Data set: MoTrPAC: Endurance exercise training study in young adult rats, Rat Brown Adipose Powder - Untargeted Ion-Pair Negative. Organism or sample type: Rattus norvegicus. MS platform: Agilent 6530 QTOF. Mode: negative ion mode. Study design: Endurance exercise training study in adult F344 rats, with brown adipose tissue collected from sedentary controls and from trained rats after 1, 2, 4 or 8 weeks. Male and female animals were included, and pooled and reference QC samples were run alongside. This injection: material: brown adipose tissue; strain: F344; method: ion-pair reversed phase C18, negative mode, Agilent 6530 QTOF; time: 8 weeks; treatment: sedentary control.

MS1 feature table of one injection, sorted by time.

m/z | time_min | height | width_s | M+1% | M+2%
538.999 | 7.44 | 2.2e3 | 8 | - | -
464.988 | 7.44 | 2.1e3 | 8 | - | -
358.949 | 7.45 | 3.4e3 | 14 | - | -
347.012 | 7.45 | 2.3e3 | 12 | - | -
215.922 | 7.47 | 2.2e3 | 10 | - | -
524.973 | 7.49 | 3.3e3 | 21 | - | -
476.968 | 7.49 | 2.5e3 | 22 | - | -
444.972 | 7.49 | 2.1e3 | 6 | - | -
113.023 | 7.50 | 6.9e3 | 7 | - | -
474.970 | 7.50 | 5.1e3 | 17 | - | -
548.993 | 7.50 | 3.3e3 | 9 | - | -
486.963 | 7.50 | 3.3e3 | 6 | - | -
788.096 | 7.50 | 2.3e3 | 4 | - | -
530.952 | 7.50 | 2.1e3 | 8 | - | -
189.009 | 7.52 | 7.4e3 | 7 | - | -
425.001 | 7.52 | 6.5e3 | 7 | - | -
342.997 | 7.52 | 5.8e3 | 7 | - | -
283.007 | 7.52 | 5.2e3 | 4 | - | -
600.972 | 7.52 | 4.9e3 | 4 | 22 | -
157.013 | 7.52 | 4.7e3 | 5 | - | -
85.028 | 7.52 | 4.4e3 | 6 | - | -
75.010 | 7.52 | 3.7e3 | 5 | - | -
1024.007 | 7.52 | 3.5e3 | 5 | - | -
206.982 | 7.52 | 3.0e3 | 5 | - | -
542.974 | 7.52 | 2.2e3 | 13 | - | -
914.100 | 7.52 | 2.1e3 | 8 | - | -
134.896 | 7.52 | 2.1e3 | 22 | - | -
606.992 | 7.54 | 5.0e3 | 6 | - | -
437.005 | 7.54 | 4.7e3 | 8 | - | -
185.007 | 7.54 | 4.0e3 | 9 | - | -
439.980 | 7.54 | 3.6e3 | 7 | - | -
476.106 | 7.54 | 3.1e3 | 4 | - | -
161.015 | 7.54 | 3.1e3 | 4 | - | -
271.013 | 7.54 | 2.9e3 | 7 | - | -
507.004 | 7.54 | 2.9e3 | 9 | - | -
512.981 | 7.54 | 2.8e3 | 7 | - | -
288.985 | 7.54 | 2.3e3 | 6 | - | -
518.994 | 7.54 | 2.2e3 | 4 | - | -
513.015 | 7.54 | 2.2e3 | 6 | - | -
314.999 | 7.54 | 2.0e3 | 5 | - | -
187.982 | 7.55 | 1.0e4 | 8 | - | -
320.093 | 7.55 | 8.9e3 | 5 | 21 | -
78.960 | 7.55 | 4.5e3 | 12 | - | -
349.013 | 7.55 | 4.4e3 | 9 | - | -
466.990 | 7.55 | 4.3e3 | 10 | - | -
393.013 | 7.55 | 4.2e3 | 6 | - | -
459.030 | 7.55 | 3.9e3 | 7 | - | -
442.974 | 7.55 | 3.7e3 | 16 | - | -
115.998 | 7.55 | 3.4e3 | 8 | - | -
384.990 | 7.55 | 3.1e3 | 8 | - | -
534.979 | 7.55 | 2.8e3 | 6 | - | -
625.160 | 7.55 | 2.8e3 | 6 | - | -
195.026 | 7.55 | 2.1e3 | 6 | - | -
452.981 | 7.55 | 2.1e3 | 11 | - | -
311.016 | 7.57 | 9.9e3 | 9 | - | -
313.990 | 7.57 | 7.1e3 | 9 | - | -
342.075 | 7.57 | 4.9e3 | 6 | - | -
497.002 | 7.57 | 3.6e3 | 12 | - | -
348.969 | 7.57 | 3.1e3 | 11 | - | -
236.949 | 7.57 | 2.7e3 | 8 | - | -
435.086 | 7.57 | 2.5e3 | 7 | - | -
254.966 | 7.57 | 2.2e3 | 15 | - | -
566.964 | 7.57 | 2.0e3 | 11 | - | -
392.966 | 7.59 | 4.2e3 | 10 | - | -
415.000 | 7.59 | 4.1e3 | 7 | - | -
572.989 | 7.59 | 3.1e3 | 9 | - | -
432.113 | 7.59 | 2.8e3 | 9 | - | -
332.998 | 7.59 | 2.8e3 | 14 | - | -
173.014 | 7.59 | 2.3e3 | 19 | - | -
374.993 | 7.60 | 7.8e3 | 15 | - | -
490.987 | 7.60 | 4.7e3 | 11 | - | -
408.986 | 7.60 | 3.6e3 | 16 | - | -
318.976 | 7.60 | 2.9e3 | 28 | - | -
188.018 | 7.60 | 2.7e3 | 15 | - | -
436.950 | 7.60 | 2.2e3 | 25 | - | -
368.978 | 7.60 | 2.0e3 | 8 | - | -
300.010 | 7.60 | 2.0e3 | 18 | - | -
498.985 | 7.62 | 6.7e3 | 15 | - | -
372.172 | 7.62 | 4.9e3 | 14 | - | -
469.028 | 7.62 | 4.7e3 | 13 | - | -
556.973 | 7.62 | 3.9e3 | 31 | 37 | -
334.979 | 7.62 | 2.8e3 | 18 | - | -
476.962 | 7.62 | 2.3e3 | 29 | - | -
1062.018 | 7.64 | 9.2e3 | 5 | - | -
143.992 | 7.64 | 8.5e3 | 15 | - | -
966.000 | 7.64 | 5.1e3 | 3 | - | -
131.946 | 7.64 | 4.2e3 | 14 | - | -
119.948 | 7.64 | 3.7e3 | 11 | - | -
99.927 | 7.64 | 3.5e3 | 17 | - | -
292.990 | 7.64 | 3.4e3 | 6 | - | -
199.023 | 7.64 | 3.4e3 | 6 | - | -
276.944 | 7.64 | 3.4e3 | 28 | - | -
540.972 | 7.64 | 3.3e3 | 11 | 39 | -
258.992 | 7.64 | 3.1e3 | 15 | - | -
117.930 | 7.64 | 2.7e3 | 15 | - | -
343.031 | 7.64 | 2.7e3 | 24 | - | -
506.002 | 7.64 | 2.6e3 | 14 | - | -
343.970 | 7.64 | 2.5e3 | 15 | - | -
677.102 | 7.64 | 2.4e3 | 6 | - | -
356.993 | 7.64 | 2.3e3 | 18 | - | -
450.978 | 7.64 | 2.2e3 | 8 | - | -
119.036 | 7.64 | 2.1e3 | 18 | - | -
416.982 | 7.65 | 5.1e3 | 15 | - | -
456.995 | 7.65 | 4.4e3 | 16 | 28 | -
390.144 | 7.65 | 3.8e3 | 16 | - | -
518.954 | 7.65 | 3.0e3 | 19 | - | -
628.991 | 7.65 | 2.7e3 | 17 | - | -
426.021 | 7.65 | 2.2e3 | 21 | - | -
627.014 | 7.65 | 2.1e3 | 13 | - | -
132.925 | 7.67 | 9.7e3 | 15 | - | -
398.983 | 7.67 | 9.5e3 | 15 | 19 | 41
316.980 | 7.67 | 6.8e3 | 14 | - | -
219.979 | 7.67 | 6.6e3 | 18 | - | -
440.967 | 7.67 | 5.0e3 | 14 | - | -
347.013 | 7.67 | 4.7e3 | 13 | - | -
223.021 | 7.67 | 4.0e3 | 13 | - | -
301.981 | 7.67 | 3.8e3 | 15 | - | -
378.188 | 7.67 | 3.0e3 | 13 | - | -
472.146 | 7.67 | 2.5e3 | 14 | - | -
425.034 | 7.67 | 2.4e3 | 12 | - | -
501.960 | 7.67 | 2.4e3 | 14 | - | -
460.191 | 7.67 | 2.3e3 | 12 | - | -
480.986 | 7.69 | 7.5e3 | 12 | - | -
306.050 | 7.69 | 6.8e3 | 6 | - | -
296.185 | 7.69 | 6.4e3 | 15 | 23 | -
100.935 | 7.69 | 5.3e3 | 15 | - | -
454.174 | 7.69 | 5.3e3 | 12 | - | -
115.922 | 7.69 | 5.2e3 | 27 | - | -
580.987 | 7.69 | 4.3e3 | 15 | - | -
176.990 | 7.69 | 3.7e3 | 14 | - | -
598.959 | 7.69 | 3.7e3 | 14 | - | -
299.160 | 7.69 | 3.4e3 | 15 | - | -
622.973 | 7.69 | 3.2e3 | 16 | - | -
511.018 | 7.69 | 3.2e3 | 12 | - | -
507.977 | 7.69 | 3.1e3 | 13 | - | -
429.016 | 7.69 | 2.7e3 | 15 | - | -
467.013 | 7.69 | 2.6e3 | 9 | - | -
215.923 | 7.69 | 2.6e3 | 14 | - | -
237.952 | 7.69 | 2.5e3 | 21 | - | -
514.981 | 7.69 | 2.3e3 | 13 | - | -
536.176 | 7.69 | 2.2e3 | 12 | - | -
499.987 | 7.69 | 2.0e3 | 12 | - | -
463.013 | 7.70 | 9.5e3 | 15 | 23 | -
387.026 | 7.70 | 9.2e3 | 15 | - | -
522.970 | 7.70 | 4.4e3 | 12 | - | -
482.988 | 7.70 | 3.9e3 | 28 | - | -
474.968 | 7.70 | 3.8e3 | 10 | - | -
604.975 | 7.70 | 3.3e3 | 13 | - | -
434.953 | 7.70 | 3.2e3 | 17 | 45 | -
383.985 | 7.70 | 2.9e3 | 17 | - | -
432.983 | 7.70 | 2.7e3 | 13 | - | -
662.988 | 7.70 | 2.7e3 | 12 | - | -
465.987 | 7.70 | 2.6e3 | 17 | - | -
546.991 | 7.70 | 2.6e3 | 14 | - | -
392.140 | 7.70 | 2.3e3 | 12 | - | -
507.983 | 7.70 | 2.2e3 | 9 | - | -
489.024 | 7.72 | 3.2e3 | 6 | - | -
562.986 | 7.72 | 2.7e3 | 10 | - | -
382.988 | 7.72 | 2.7e3 | 15 | - | -
539.002 | 7.72 | 2.3e3 | 6 | - | -
185.044 | 7.72 | 2.3e3 | 16 | - | -
680.962 | 7.72 | 2.1e3 | 11 | - | -
402.969 | 7.72 | 2.0e3 | 5 | - | -
505.001 | 7.74 | 1.1e4 | 14 | - | -
587.003 | 7.74 | 6.3e3 | 13 | - | -
407.020 | 7.74 | 4.1e3 | 8 | - | -
545.014 | 7.74 | 3.6e3 | 13 | - | -
409.994 | 7.74 | 3.2e3 | 5 | - | -
511.227 | 7.74 | 2.2e3 | 5 | - | -
438.991 | 7.75 | 3.5e3 | 13 | - | -
392.971 | 7.75 | 3.3e3 | 6 | - | -
210.009 | 7.75 | 2.9e3 | 5 | - | -
382.012 | 7.75 | 2.6e3 | 16 | - | -
390.001 | 7.75 | 2.5e3 | 15 | - | -
353.076 | 7.75 | 2.1e3 | 30 | - | -
358.951 | 7.77 | 4.5e3 | 12 | - | -
344.001 | 7.77 | 4.3e3 | 6 | - | -
363.008 | 7.77 | 4.0e3 | 7 | - | -
445.010 | 7.77 | 2.8e3 | 7 | - | -
259.023 | 7.79 | 7.4e3 | 9 | - | -
276.942 | 7.80 | 4.0e3 | 21 | - | -
200.956 | 7.80 | 3.4e3 | 5 | - | -
282.959 | 7.80 | 3.2e3 | 19 | - | -
348.964 | 7.80 | 2.2e3 | 8 | - | -
279.918 | 7.80 | 2.2e3 | 10 | - | -
96.970 | 7.82 | 7.4e3 | 12 | - | -
253.970 | 7.82 | 4.1e3 | 6 | - | -
168.992 | 7.82 | 3.7e3 | 8 | - | -
338.988 | 7.82 | 2.2e3 | 8 | - | -
360.972 | 7.84 | 3.4e3 | 5 | - | -
250.994 | 7.84 | 2.4e3 | 7 | - | -
161.914 | 7.85 | 2.8e3 | 9 | - | -
583.059 | 7.87 | 4.3e3 | 7 | - | -
599.986 | 7.87 | 3.1e3 | 5 | - | -
268.915 | 7.87 | 2.8e3 | 6 | - | -
515.008 | 7.89 | 9.6e3 | 7 | 15 | 14
839.042 | 7.89 | 9.6e3 | 4 | 25 | 17
861.025 | 7.89 | 4.9e3 | 6 | 22 | 12
78.960 | 7.89 | 4.7e3 | 11 | - | -
511.037 | 7.89 | 4.2e3 | 6 | - | -
495.040 | 7.89 | 4.2e3 | 7 | - | -
481.017 | 7.89 | 4.1e3 | 5 | - | -
769.990 | 7.89 | 3.8e3 | 6 | - | -
1185.056 | 7.89 | 3.7e3 | 6 | 49 | -
505.977 | 7.89 | 3.4e3 | 6 | - | -
685.014 | 7.89 | 3.4e3 | 6 | - | -
471.039 | 7.89 | 2.7e3 | 5 | - | -
103.041 | 7.89 | 2.5e3 | 6 | - | -
553.046 | 7.89 | 2.5e3 | 6 | - | -
423.969 | 7.90 | 9.5e3 | 6 | 23 | -
429.989 | 7.90 | 9.3e3 | 6 | - | -
386.024 | 7.90 | 8.7e3 | 6 | - | -
427.014 | 7.90 | 8.4e3 | 7 | 21 | -
1009.048 | 7.90 | 7.1e3 | 6 | 32 | 20
503.000 | 7.90 | 6.5e3 | 6 | 19 | -
1163.078 | 7.90 | 5.2e3 | 5 | 43 | -
441.947 | 7.90 | 3.6e3 | 6 | - | -
483.993 | 7.90 | 3.5e3 | 6 | 41 | -
1031.030 | 7.90 | 3.4e3 | 6 | 53 | -
280.024 | 7.90 | 3.4e3 | 6 | - | -
1094.025 | 7.90 | 3.4e3 | 7 | 41 | -
211.002 | 7.90 | 3.4e3 | 7 | - | -
767.022 | 7.90 | 3.2e3 | 6 | - | -
508.950 | 7.90 | 2.8e3 | 6 | - | -
524.982 | 7.90 | 2.8e3 | 7 | 36 | -
520.973 | 7.90 | 2.8e3 | 6 | - | -
745.033 | 7.90 | 2.7e3 | 6 | - | -
706.992 | 7.90 | 2.7e3 | 7 | - | -
509.016 | 7.90 | 2.7e3 | 7 | 34 | -
442.984 | 7.90 | 2.3e3 | 6 | - | -
504.940 | 7.90 | 2.3e3 | 6 | - | -
528.018 | 7.90 | 2.3e3 | 6 | - | -
748.007 | 7.92 | 6.9e3 | 6 | 23 | -
438.970 | 7.92 | 5.5e3 | 6 | 21 | -
691.028 | 7.92 | 4.7e3 | 7 | 36 | -
1100.042 | 7.92 | 4.5e3 | 6 | 39 | -
1116.007 | 7.92 | 2.3e3 | 7 | 42 | -
492.984 | 7.94 | 9.4e3 | 7 | 16 | -
486.968 | 7.94 | 6.3e3 | 6 | 16 | -
832.985 | 7.94 | 3.6e3 | 9 | 23 | -
789.074 | 7.94 | 2.7e3 | 4 | - | -
768.971 | 7.94 | 2.3e3 | 6 | - | -
511.993 | 7.94 | 2.3e3 | 6 | - | -
526.922 | 7.94 | 2.2e3 | 6 | - | -
514.966 | 7.94 | 2.1e3 | 5 | - | -
693.009 | 7.99 | 5.5e3 | 3 | - | -
708.019 | 7.99 | 4.8e3 | 5 | - | -
141.007 | 7.99 | 3.6e3 | 7 | - | -
380.982 | 7.99 | 3.4e3 | 7 | - | -
1019.050 | 7.99 | 2.8e3 | 5 | - | -
1041.030 | 7.99 | 2.3e3 | 4 | - | -
1034.061 | 8.00 | 6.0e3 | 5 | 45 | -
1056.041 | 8.00 | 3.4e3 | 5 | 69 | -
795.974 | 8.00 | 2.6e3 | 6 | - | -
446.934 | 8.02 | 9.7e3 | 6 | - | -
717.018 | 8.02 | 9.2e3 | 7 | 29 | -
1102.031 | 8.02 | 8.7e3 | 6 | 40 | -
1043.059 | 8.02 | 8.2e3 | 6 | 43 | 14
816.999 | 8.02 | 7.7e3 | 6 | 31 | 13
434.041 | 8.02 | 7.0e3 | 6 | 21 | -
1065.043 | 8.02 | 5.8e3 | 5 | - | -
444.981 | 8.02 | 5.4e3 | 6 | 15 | -
517.000 | 8.02 | 3.7e3 | 6 | - | -
376.093 | 8.02 | 3.4e3 | 6 | - | -
1049.070 | 8.02 | 3.3e3 | 7 | 36 | -
782.064 | 8.02 | 3.1e3 | 5 | - | -
980.948 | 8.02 | 2.8e3 | 7 | - | -
797.072 | 8.02 | 2.7e3 | 5 | 38 | -
754.008 | 8.02 | 2.7e3 | 5 | 45 | -
1087.022 | 8.02 | 2.7e3 | 5 | - | -
801.989 | 8.02 | 2.4e3 | 6 | - | -
453.967 | 8.02 | 2.1e3 | 7 | - | -
368.996 | 8.04 | 9.2e3 | 7 | 13 | -
459.988 | 8.04 | 6.6e3 | 6 | 27 | -
1065.574 | 8.04 | 5.3e3 | 6 | 99 | -
1080.586 | 8.04 | 5.0e3 | 5 | 44 | -
910.059 | 8.04 | 4.9e3 | 5 | 76 | -
899.066 | 8.04 | 4.9e3 | 5 | 58 | -
462.962 | 8.04 | 4.8e3 | 5 | - | -
1084.068 | 8.04 | 4.4e3 | 6 | 96 | -
1073.583 | 8.04 | 4.2e3 | 5 | - | -
1076.564 | 8.04 | 3.6e3 | 4 | 79 | -
447.949 | 8.04 | 3.6e3 | 7 | - | -
466.003 | 8.04 | 3.2e3 | 6 | - | -
1091.574 | 8.04 | 3.2e3 | 5 | 96 | -
906.570 | 8.04 | 3.1e3 | 4 | - | -
921.051 | 8.04 | 2.7e3 | 5 | 64 | -
1087.556 | 8.04 | 2.3e3 | 4 | - | -
895.047 | 8.04 | 2.2e3 | 5 | - | -
1132.049 | 8.05 | 8.0e3 | 5 | 54 | 29
461.944 | 8.05 | 7.0e3 | 6 | - | -
810.983 | 8.05 | 5.3e3 | 6 | 35 | -
468.978 | 8.05 | 3.7e3 | 6 | - | -
902.555 | 8.05 | 3.5e3 | 5 | 75 | -
78.954 | 8.05 | 3.5e3 | 7 | - | -
763.006 | 8.05 | 2.8e3 | 6 | 36 | -
769.018 | 8.05 | 2.4e3 | 5 | - | -
450.993 | 8.05 | 2.2e3 | 6 | - | -
1095.557 | 8.05 | 2.1e3 | 5 | - | -
917.559 | 8.05 | 2.1e3 | 5 | - | -
736.048 | 8.05 | 2.1e3 | 5 | - | -
832.009 | 8.07 | 9.5e3 | 7 | - | -
525.951 | 8.07 | 3.6e3 | 6 | - | -
531.968 | 8.07 | 3.2e3 | 7 | - | -
510.942 | 8.07 | 2.2e3 | 5 | - | -
847.975 | 8.07 | 2.0e3 | 5 | - | -
914.036 | 8.07 | 2.0e3 | 5 | - | -
219.978 | 8.12 | 5.6e3 | 22 | - | -
532.007 | 8.12 | 4.3e3 | 11 | - | -
408.006 | 8.12 | 2.8e3 | 5 | - | -
124.984 | 8.12 | 2.1e3 | 14 | - | -
299.006 | 8.13 | 3.9e3 | 23 | - | -
326.193 | 8.13 | 2.1e3 | 24 | - | -
301.980 | 8.15 | 2.6e3 | 22 | - | -
234.976 | 8.17 | 3.0e3 | 20 | - | -
161.914 | 8.18 | 3.9e3 | 23 | - | -
141.017 | 8.18 | 3.7e3 | 12 | - | -
463.010 | 8.20 | 2.6e3 | 18 | - | -
381.010 | 8.22 | 3.5e3 | 23 | - | -
222.952 | 8.22 | 3.1e3 | 22 | - | -
383.984 | 8.22 | 2.5e3 | 23 | - | -
306.051 | 8.23 | 2.6e3 | 6 | - | -
143.992 | 8.25 | 3.5e3 | 23 | - | -
217.003 | 8.27 | 8.8e3 | 23 | 7 | -
225.927 | 8.27 | 5.4e3 | 20 | - | -
243.900 | 8.27 | 2.3e3 | 21 | - | -
134.047 | 8.33 | 4.1e3 | 6 | - | -
356.105 | 8.33 | 4.0e3 | 5 | 21 | -
296.083 | 8.33 | 2.7e3 | 6 | 18 | -
289.033 | 8.35 | 3.0e3 | 7 | - | -
116.929 | 8.35 | 2.4e3 | 16 | - | -
434.072 | 8.37 | 9.6e3 | 6 | 16 | -
59.015 | 8.38 | 3.9e3 | 18 | - | -
358.198 | 8.38 | 2.5e3 | 12 | - | -
354.134 | 8.40 | 5.2e3 | 5 | - | -
420.042 | 8.43 | 5.0e3 | 5 | - | -
211.002 | 8.45 | 4.4e3 | 12 | - | -
671.136 | 8.45 | 2.3e3 | 4 | - | -
321.049 | 8.47 | 3.8e3 | 6 | - | -
273.997 | 8.47 | 3.3e3 | 4 | - | -
1027.175 | 8.48 | 1.0e4 | 4 | 29 | -
680.113 | 8.48 | 9.1e3 | 3 | - | -
1029.189 | 8.48 | 7.7e3 | 4 | - | -
429.062 | 8.50 | 1.0e4 | 12 | 21 | -
504.045 | 8.50 | 9.5e3 | 11 | - | -
794.059 | 8.50 | 9.1e3 | 12 | 31 | -
461.997 | 8.50 | 4.8e3 | 12 | - | -
509.994 | 8.50 | 4.7e3 | 18 | - | -
668.112 | 8.50 | 4.4e3 | 4 | 60 | -
464.974 | 8.50 | 2.9e3 | 12 | - | -
793.045 | 8.52 | 7.5e3 | 9 | - | -
791.088 | 8.52 | 6.5e3 | 10 | 38 | -
1096.102 | 8.52 | 4.6e3 | 9 | - | -
1070.151 | 8.52 | 4.4e3 | 8 | 89 | -
1073.656 | 8.52 | 4.1e3 | 9 | - | -
896.617 | 8.52 | 3.7e3 | 8 | 63 | -
707.137 | 8.52 | 3.7e3 | 7 | - | -
80.625 | 8.52 | 3.6e3 | 5 | - | -
888.633 | 8.52 | 3.5e3 | 9 | 40 | -
886.125 | 8.52 | 2.5e3 | 7 | 57 | -
518.069 | 8.52 | 2.4e3 | 9 | - | -
1160.139 | 8.52 | 2.1e3 | 10 | - | -
1054.199 | 8.52 | 2.1e3 | 7 | - | -
65.233 | 8.52 | 2.1e3 | 6 | - | -
78.960 | 8.53 | 1.1e4 | 7 | - | -
1055.200 | 8.53 | 1.1e4 | 6 | - | -
361.075 | 8.53 | 8.5e3 | 8 | - | -
368.038 | 8.53 | 7.7e3 | 10 | - | -
59.880 | 8.53 | 6.3e3 | 5 | - | -
60.117 | 8.53 | 6.0e3 | 5 | - | -
59.908 | 8.53 | 5.7e3 | 5 | - | -
61.116 | 8.53 | 5.0e3 | 6 | - | -
60.038 | 8.53 | 5.0e3 | 5 | - | -
60.010 | 8.53 | 4.9e3 | 5 | - | -
61.062 | 8.53 | 4.6e3 | 5 | - | -
79.267 | 8.53 | 4.4e3 | 5 | - | -
61.169 | 8.53 | 4.0e3 | 4 | - | -
80.565 | 8.53 | 3.9e3 | 5 | - | -
61.221 | 8.53 | 3.9e3 | 5 | - | -
79.329 | 8.53 | 3.8e3 | 4 | - | -
61.617 | 8.53 | 3.6e3 | 6 | - | -
89.744 | 8.53 | 3.6e3 | 4 | - | -
60.064 | 8.53 | 3.5e3 | 5 | - | -
59.854 | 8.53 | 3.5e3 | 5 | - | -
670.093 | 8.53 | 3.3e3 | 9 | 30 | -
89.651 | 8.53 | 3.2e3 | 5 | - | -
89.837 | 8.53 | 3.1e3 | 5 | - | -
100.743 | 8.53 | 3.1e3 | 5 | - | -
61.777 | 8.53 | 3.1e3 | 6 | - | -
61.856 | 8.53 | 3.0e3 | 7 | - | -
79.386 | 8.53 | 3.0e3 | 4 | - | -
80.506 | 8.53 | 2.9e3 | 4 | - | -
61.010 | 8.53 | 2.8e3 | 5 | - | -
102.173 | 8.53 | 2.8e3 | 5 | - | -
102.238 | 8.53 | 2.6e3 | 5 | - | -
62.334 | 8.53 | 2.5e3 | 5 | - | -
81.812 | 8.53 | 2.4e3 | 5 | - | -
81.872 | 8.53 | 2.4e3 | 5 | - | -
62.226 | 8.53 | 2.4e3 | 6 | - | -
950.177 | 8.53 | 2.3e3 | 5 | - | -
